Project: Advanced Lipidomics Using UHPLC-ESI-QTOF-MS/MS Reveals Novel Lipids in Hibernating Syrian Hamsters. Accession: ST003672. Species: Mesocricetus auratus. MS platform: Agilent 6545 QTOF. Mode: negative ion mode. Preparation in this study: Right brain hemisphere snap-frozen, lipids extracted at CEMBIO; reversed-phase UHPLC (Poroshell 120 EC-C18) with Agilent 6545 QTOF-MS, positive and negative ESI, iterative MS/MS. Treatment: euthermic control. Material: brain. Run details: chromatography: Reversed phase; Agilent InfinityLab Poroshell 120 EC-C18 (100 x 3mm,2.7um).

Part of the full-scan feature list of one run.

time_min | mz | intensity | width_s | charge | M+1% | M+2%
16.20 | 650.978 | 2.1e3 | 310 | - | - | -
16.21 | 622.982 | 8.4e2 | 224 | - | - | -
16.23 | 194.081 | 9.6e2 | 19 | - | - | -
16.23 | 118.040 | 8.9e2 | 17 | - | - | -
16.23 | 306.217 | 1.2e3 | 76 | - | - | -
16.25 | 482.313 | 8.4e2 | 6 | - | - | -
16.25 | 1030.011 | 7.4e2 | 175 | - | - | -
16.26 | 663.000 | 8.6e2 | 125 | - | - | -
16.27 | 552.030 | 8.3e2 | 20 | - | - | -
16.28 | 183.101 | 2.0e3 | 361 | - | - | -
16.29 | 446.966 | 9.7e2 | 13 | - | - | -
16.30 | 676.998 | 7.9e2 | 6 | - | - | -
16.31 | 331.035 | 7.3e2 | 10 | - | - | -
16.32 | 571.192 | 8.3e2 | 175 | - | - | -
16.36 | 853.000 | 9.0e2 | 319 | - | - | -
16.38 | 828.979 | 8.1e2 | 89 | - | - | -
16.38 | 815.988 | 8.7e2 | 84 | - | - | -
16.39 | 446.962 | 9.0e2 | 4 | - | - | -
16.39 | 872.948 | 8.6e2 | 271 | - | - | -
16.43 | 381.232 | 8.4e2 | 201 | - | - | -
16.43 | 117.018 | 8.4e2 | 86 | - | - | -
16.43 | 446.971 | 7.6e2 | 3 | - | - | -
16.44 | 297.152 | 4.9e3 | 343 | - | - | -
16.44 | 430.016 | 9.1e2 | 112 | - | - | -
16.45 | 605.021 | 1.4e3 | 187 | - | - | -
16.47 | 373.202 | 8.7e2 | 134 | - | - | -
16.48 | 397.225 | 7.9e2 | 82 | - | - | -
16.48 | 446.963 | 1.1e3 | 21 | - | - | -
16.48 | 482.320 | 1.0e3 | 36 | - | - | -
16.48 | 145.049 | 8.0e2 | 38 | - | - | -
16.50 | 814.987 | 2.2e3 | 300 | - | - | -
16.50 | 771.016 | 1.7e3 | 326 | - | - | -
16.52 | 157.086 | 8.6e2 | 4 | - | - | -
16.52 | 221.153 | 8.3e2 | 6 | - | - | -
16.53 | 788.965 | 7.3e2 | 61 | - | - | -
16.55 | 118.040 | 9.4e2 | 24 | - | - | -
16.55 | 127.075 | 7.7e2 | 140 | - | - | -
16.58 | 313.166 | 1.2e3 | 312 | - | - | -
16.59 | 858.946 | 8.2e2 | 48 | - | - | -
16.61 | 383.315 | 1.6e3 | 306 | - | - | -
